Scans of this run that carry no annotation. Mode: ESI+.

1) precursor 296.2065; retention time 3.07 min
Big peaks: 90.9560, 224.9880, 225.9850. Mid-size peaks: 57.0020, 58.9400, 72.9871, 73.9320, 86.9380, 92.0810, 226.9960, 228.0440. Small peaks: 57.9460, 83.1140, 101.0581, 110.9501, 277.9710, 278.2740.

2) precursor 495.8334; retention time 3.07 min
Big peaks: 262.1551, 279.3491, 321.7570, 323.1131, 336.9970, 339.6690, 343.7111, 357.1650, 361.7300, 373.0380, 381.8971, 423.8800, 426.7350, 428.7280, 430.1530, 453.9010, 477.3130, 480.0981.

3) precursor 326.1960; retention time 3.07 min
Big peaks: 56.9550, 58.8960, 121.0820, 164.9710, 183.0680. Mid-size peaks: 70.9971, 84.9701, 88.1100, 89.1230, 117.1410, 146.8400, 150.0300, 152.9890, 184.9580, 226.0490, 245.0140, 291.0190, 308.1580.

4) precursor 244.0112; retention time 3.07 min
Big peaks: 54.9901, 72.9951, 159.9671, 215.9900. Mid-size peaks: 57.9250, 84.9510, 103.0271, 111.9390, 129.9120, 132.0401, 214.0371, 226.0830. Small peaks: 116.9380, 120.9990, 156.0571, 158.1430, 161.8740, 170.1480.

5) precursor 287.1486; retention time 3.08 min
Big peaks: 54.9121, 69.0160, 99.0230, 111.1021, 161.8831, 217.9090, 268.9500. Mid-size peaks: 57.0001, 63.0100, 64.9400, 72.9620, 81.1091, 82.9700, 159.0050, 160.9690, 162.9871, 171.1360, 216.0351.

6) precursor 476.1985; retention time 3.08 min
Big peaks: 91.0371, 168.1070, 168.8990, 222.0990, 222.9550, 223.8990, 224.9820, 227.0391, 240.0140, 241.2250, 242.0420, 296.1241, 297.1790, 297.9781, 300.0680, 315.1171, 357.2210, 372.1551.

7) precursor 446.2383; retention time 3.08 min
Big peaks: 148.9901, 361.0000. Mid-size peaks: 56.8900, 71.0690, 73.0740, 85.0240, 90.9660, 100.1370, 167.0161, 343.0500, 359.0080. Small peaks: 150.9130, 169.0020, 224.8280, 241.0091, 359.9680, 360.3480, 384.1731.

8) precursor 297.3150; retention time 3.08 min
Big peaks: 54.9071, 56.9761, 73.0910, 225.0031, 226.9810, 280.9940. Mid-size peaks: 68.9940, 81.0040, 83.0870, 91.0481, 93.0660, 97.0800, 98.9871, 111.1070, 226.0060, 228.9990, 279.1730, 283.0110.

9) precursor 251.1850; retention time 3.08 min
Big peaks: 56.9750, 58.9731, 59.9520, 98.9130, 100.8731, 150.0180, 154.0340, 196.0860, 235.1040. Mid-size peaks: 136.0180, 148.9730, 151.1390, 176.1380, 193.0370, 206.0050, 224.2050, 228.9000, 234.1281.

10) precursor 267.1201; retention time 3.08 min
Big peaks: 56.9660, 69.0011, 70.9601, 72.9820, 81.0431, 84.9220, 95.1271, 97.0950, 99.0020, 105.1311, 109.1120, 121.1000, 123.0501, 125.0901, 149.1120, 225.0921, 239.0931, 249.1680.

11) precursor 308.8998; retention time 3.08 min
Big peaks: 58.9620, 122.9830. Mid-size peaks: 56.9850, 84.9920, 116.9870. Small peaks: 83.0241, 109.0841, 113.0590, 118.9650, 150.9710, 153.1021, 178.9740, 202.9531, 207.1690, 212.8620, 245.0260, 280.8730, 291.0491.

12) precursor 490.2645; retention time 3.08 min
Big peaks: 99.0020. Mid-size peaks: 72.9870, 82.9870, 103.0061, 148.8981, 185.0141, 210.8490, 220.8470, 240.1390, 265.1810, 283.0730, 293.3200, 342.9400, 348.3521, 371.6540, 420.1030, 437.3181, 472.0730.

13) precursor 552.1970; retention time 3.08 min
Big peaks: 149.0220, 221.0621, 222.0410, 223.0770, 225.0910, 227.0440, 239.0540, 239.8480, 240.2170, 241.0271, 296.9890, 301.1310, 371.0481. Mid-size peaks: 167.0181, 226.0080, 295.0811, 300.1720, 369.0490.

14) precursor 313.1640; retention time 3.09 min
Big peaks: 81.0731, 91.0370, 92.0161, 148.9730, 149.9890, 225.0200. Mid-size peaks: 99.0210. Small peaks: 57.0480, 79.0520, 153.0760, 225.8660.

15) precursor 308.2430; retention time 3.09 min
Big peaks: 56.9620, 58.9751, 100.9861, 114.8991, 120.9930, 121.9550, 249.0300, 290.0640, 291.0600. Mid-size peaks: 72.9890, 82.8890, 87.1080, 88.9791, 117.0420, 150.9701, 159.1970, 214.0800, 231.1290.

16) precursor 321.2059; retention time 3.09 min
Big peaks: 56.9610, 98.9240, 105.0461, 121.0400, 149.0181, 303.0790. Mid-size peaks: 80.9810, 95.0670, 97.0660, 111.0591, 123.0381, 135.0140, 150.9300, 155.0131, 170.9831, 191.1140, 210.8800, 215.0751.

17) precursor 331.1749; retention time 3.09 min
Big peaks: 98.9410, 108.0270, 113.0100, 148.9911. Mid-size peaks: 73.0600, 80.9360, 104.9890, 108.8571, 111.0700, 135.1330, 150.9630, 169.1541, 177.0560, 185.1250, 215.9230, 223.0701, 239.1721, 279.1470.

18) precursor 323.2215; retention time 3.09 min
Big peaks: 56.9130, 58.9510, 85.1120, 95.0151, 98.9160, 107.0741, 108.9770, 121.0510, 123.1271, 128.1291, 129.1400, 131.1101, 132.0671, 132.9890, 137.0641, 212.9300, 213.2340, 305.0340.

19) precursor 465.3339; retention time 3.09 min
Big peaks: 88.9870, 97.1090, 133.0281, 169.0261, 179.1710, 223.1710, 225.0100, 259.1400, 343.0580, 360.8611, 361.1660, 362.9400, 367.2020, 393.2460, 431.2490, 433.0160, 448.1740, 449.1880.

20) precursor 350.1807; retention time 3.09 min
Big peaks: 56.9710, 71.0690, 133.0120, 135.0691, 147.0160, 147.9681, 171.0930, 190.9250, 209.1000, 216.0000, 284.1420, 286.0060. Mid-size peaks: 150.9930, 201.8951, 209.9461, 229.1051, 322.1330, 333.0211.

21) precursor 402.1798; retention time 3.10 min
Big peaks: 99.0330, 100.0670, 171.1110, 222.0610, 225.0370, 225.9211, 240.0880, 296.0891. Mid-size peaks: 91.0240, 149.0070, 150.0381, 168.0630, 184.9711, 221.1001, 239.1201, 295.1320, 299.9901, 314.0880.

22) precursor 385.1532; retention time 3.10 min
Big peaks: 73.0331, 91.0110, 161.9770, 167.0210, 223.1110, 225.0120, 227.0251, 239.1480, 241.1141, 245.9900, 298.9310, 301.0920. Mid-size peaks: 148.9610, 220.9771, 225.9310, 228.9970, 297.1501, 298.1060.

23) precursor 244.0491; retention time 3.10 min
Big peaks: 55.0160, 83.0500, 159.9190. Mid-size peaks: 84.9360, 112.0390, 130.0300, 132.0140, 157.9140, 163.0880, 180.1421, 216.0470, 226.0831, 233.9520. Small peaks: 58.0191, 102.9770, 169.9170, 187.8940, 213.9340.

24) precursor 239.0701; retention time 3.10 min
Big peaks: 56.9610, 73.0101, 80.9660, 89.0900, 90.9600, 105.0291, 109.0801, 123.1200, 133.0610, 221.0690. Mid-size peaks: 58.9250, 70.9591, 83.0550, 84.9791, 93.0800, 110.9750, 121.1180, 165.0261.

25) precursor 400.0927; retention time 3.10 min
Big peaks: 57.0080, 70.9770, 82.9660, 85.0961, 88.0700, 101.0960, 199.1120, 200.0590, 214.0820, 215.2050, 259.0010. Mid-size peaks: 58.0520, 58.9780, 142.8800, 179.2321, 213.0700, 225.1950, 241.0621.

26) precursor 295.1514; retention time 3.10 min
Big peaks: 91.0411, 225.0240. Mid-size peaks: 57.0281, 72.9501, 226.9660. Small peaks: 109.1190, 137.0440, 175.0630, 221.2230, 277.1721.

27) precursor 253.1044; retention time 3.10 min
Big peaks: 56.9431, 80.9730, 83.0400, 85.0470, 94.9980, 97.0900, 98.9911, 107.1131, 109.0550, 122.9830, 140.9531, 151.0030, 179.0970, 197.1220. Mid-size peaks: 58.9581, 66.9850, 68.9180, 234.9341.

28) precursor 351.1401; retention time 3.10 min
Big peaks: 101.0730, 227.9110, 228.2380. Mid-size peaks: 56.9371, 58.9781, 102.0071, 135.0780, 148.9470, 184.1051, 185.0801, 255.1860, 284.7300, 287.0791, 291.2310, 315.1430, 332.6990, 333.0540, 335.4030.

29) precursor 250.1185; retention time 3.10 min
Big peaks: 56.9990, 78.9060, 86.9450, 98.9790, 101.0850, 104.9630, 119.0570, 161.0321, 162.1260, 176.0261, 194.1760, 206.1031, 232.0260. Mid-size peaks: 134.0841, 174.0420, 203.8380, 204.2231, 222.0550.

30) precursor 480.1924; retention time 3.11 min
Big peaks: 151.1461, 168.8801, 223.1810, 225.0881, 227.1760, 240.9010, 242.0930, 283.2791, 284.9190, 296.1710, 296.9200, 298.9891, 300.7341, 302.0760, 303.0791, 371.1681, 373.0471, 462.3660.

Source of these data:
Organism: Homo sapiens
Instrument: Orbitrap Eclipse
Preparation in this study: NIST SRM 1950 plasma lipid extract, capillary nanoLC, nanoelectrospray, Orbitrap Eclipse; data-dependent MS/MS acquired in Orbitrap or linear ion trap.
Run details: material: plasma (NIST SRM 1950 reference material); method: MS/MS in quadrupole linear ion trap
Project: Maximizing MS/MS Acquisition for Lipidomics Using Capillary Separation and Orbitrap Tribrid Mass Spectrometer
